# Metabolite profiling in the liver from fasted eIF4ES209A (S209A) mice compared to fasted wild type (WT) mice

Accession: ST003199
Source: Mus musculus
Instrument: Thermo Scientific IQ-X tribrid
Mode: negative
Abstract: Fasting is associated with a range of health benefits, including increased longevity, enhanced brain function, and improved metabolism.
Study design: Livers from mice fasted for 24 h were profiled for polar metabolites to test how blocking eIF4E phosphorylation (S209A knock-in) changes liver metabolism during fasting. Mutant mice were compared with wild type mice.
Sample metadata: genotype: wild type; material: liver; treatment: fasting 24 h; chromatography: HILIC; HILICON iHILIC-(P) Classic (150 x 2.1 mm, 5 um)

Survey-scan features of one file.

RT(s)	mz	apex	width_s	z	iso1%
281	125.900	4.2e4	23	-	-
281	245.078	2.1e4	11	-	-
281	301.104	1.8e4	9	-	-
281	157.123	1.7e4	117	-	-
281	349.081	1.3e4	9	-	-
282	173.057	1.9e5	12	1	7
282	198.125	7.5e4	9	1	11
282	237.055	2.2e4	15	-	-
282	460.176	2.1e4	15	-	-
282	214.833	1.7e4	23	-	-
282	377.157	1.7e4	11	-	-
282	174.017	1.7e4	9	-	-
282	404.150	1.4e4	19	-	-
284	160.062	1.4e5	9	1	6
284	84.045	1.8e4	12	-	-
284	308.125	1.8e4	11	-	-
284	212.835	1.6e4	23	-	-
285	116.035	1.5e5	11	1	4
285	74.025	1.2e5	15	-	-
285	98.025	8.9e4	29	-	-
285	256.059	3.4e4	11	-	-
285	104.035	2.7e4	9	-	-
285	208.073	2.4e4	11	-	-
285	244.094	2.0e4	11	-	-
285	216.015	1.9e4	64	-	-
287	127.999	2.3e5	12	1	5
287	218.031	1.7e5	12	1	8
287	100.988	6.1e4	12	-	-
287	415.184	1.6e4	12	-	-
287	116.960	1.6e4	67	-	-
289	283.069	1.8e5	9	1	11
289	121.041	8.1e4	122	1	7
289	296.008	6.1e4	22	1	9
289	187.080	3.9e4	14	-	-
289	187.061	2.5e4	11	-	-
289	294.077	2.4e4	9	-	-
289	314.019	2.2e4	22	-	-
289	778.359	2.2e4	20	1	51
289	328.071	1.4e4	12	-	-
290	139.051	5.0e4	9	-	-
290	275.089	2.3e4	12	-	-
290	185.057	2.0e4	14	-	-
290	576.127	1.4e4	8	-	-
292	178.041	2.4e5	11	2	12
292	169.062	2.4e5	11	1	7
292	201.113	1.7e5	15	1	10
292	145.062	1.4e5	12	1	6
292	127.051	1.3e5	11	-	-
292	715.186	1.1e5	9	1	30
292	320.092	6.7e4	11	1	8
292	148.039	5.5e4	12	-	-
292	78.959	5.0e4	27	-	-
292	209.054	4.8e4	11	-	-
292	398.160	4.6e4	11	1	15
292	188.070	3.8e4	11	-	-
292	216.051	3.8e4	12	-	-
292	143.083	3.8e4	12	-	-
292	100.053	3.7e4	18	-	-
292	219.099	3.5e4	14	-	-
292	549.116	3.1e4	11	-	-
292	683.168	2.2e4	8	-	-
292	217.119	2.2e4	11	-	-
292	397.134	2.2e4	9	-	-
292	457.015	2.1e4	11	-	-
292	170.046	2.0e4	12	-	-
292	113.036	2.0e4	22	-	-
292	217.108	1.9e4	14	-	-
292	360.203	1.7e4	11	-	-
292	93.019	1.4e4	44	-	-
292	223.046	1.4e4	9	-	-
292	379.071	1.3e4	15	-	-
293	300.040	1.1e5	11	1	8
293	125.072	7.0e4	11	-	-
293	187.063	5.9e4	9	-	-
293	170.997	4.2e4	31	-	-
293	286.998	2.2e4	11	-	-
293	568.177	1.7e4	14	-	-
293	323.099	1.4e4	12	-	-
293	260.096	1.4e4	9	-	-
293	435.067	1.3e4	12	-	-
293	567.151	1.3e4	8	-	-
295	187.082	4.0e4	12	-	-
295	357.116	1.6e4	14	-	-
295	250.068	1.4e4	9	-	-
296	130.091	9.2e4	14	-	-
296	171.052	2.5e4	11	-	-
296	335.146	1.8e4	12	-	-
296	258.135	1.6e4	11	-	-
298	189.004	6.8e4	11	-	-
298	112.015	2.1e4	11	-	-
298	190.054	1.9e4	12	-	-
299	224.763	2.1e5	6	-	-
299	220.767	1.3e5	6	-	-
299	270.946	1.2e5	6	-	-
299	272.944	1.1e5	6	-	-
299	310.097	8.3e4	14	1	10
299	130.083	6.6e4	11	-	-
299	130.082	6.3e4	12	-	-
299	158.082	5.0e4	27	-	-
299	226.761	4.8e4	6	-	-
